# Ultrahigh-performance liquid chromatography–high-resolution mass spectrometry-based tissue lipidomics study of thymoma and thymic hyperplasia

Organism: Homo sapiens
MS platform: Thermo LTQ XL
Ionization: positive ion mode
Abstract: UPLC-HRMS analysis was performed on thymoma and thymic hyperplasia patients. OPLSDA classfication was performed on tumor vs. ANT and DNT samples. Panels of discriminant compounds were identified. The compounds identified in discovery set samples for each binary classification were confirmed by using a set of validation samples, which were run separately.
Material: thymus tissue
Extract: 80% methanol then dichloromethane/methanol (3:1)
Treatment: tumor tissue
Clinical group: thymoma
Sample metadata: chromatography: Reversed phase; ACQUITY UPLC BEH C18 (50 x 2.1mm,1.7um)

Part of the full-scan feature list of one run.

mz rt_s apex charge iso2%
118.085 13 8.6e4 - -
115.122 16 8.7e4 - -
111.091 16 7.2e4 - -
132.101 16 6.0e4 - -
118.086 19 8.9e4 - -
174.160 19 8.2e4 - -
121.122 26 7.4e4 - -
384.346 27 5.2e4 1 -
296.214 28 7.6e4 - -
137.045 28 4.2e4 - -
182.103 29 2.2e4 - -
432.277 30 7.2e4 1 -
114.065 30 6.4e4 - -
216.063 30 5.9e4 - -
150.112 30 5.6e4 - -
196.823 30 2.9e4 - -
248.148 30 2.7e4 - -
591.418 30 2.4e4 - -
520.329 30 1.5e4 - -
608.382 30 1.1e4 - -
161.092 30 1.1e4 - -
160.133 30 9.5e3 - -
189.123 30 8.1e3 - -
349.182 31 9.0e4 - -
148.003 31 8.6e4 - -
358.200 31 8.0e4 1 -
476.303 31 3.9e4 - -
393.207 31 3.5e4 - -
218.138 31 3.2e4 - -
241.154 31 2.8e4 - -
169.985 31 2.7e4 - -
437.233 31 2.1e4 - -
291.069 31 2.0e4 - -
181.096 31 2.0e4 - -
358.205 31 1.9e4 - -
154.059 31 1.7e4 - -
280.091 31 1.6e4 - -
349.186 31 1.6e4 - -
321.933 31 1.5e4 - -
476.310 31 1.5e4 - -
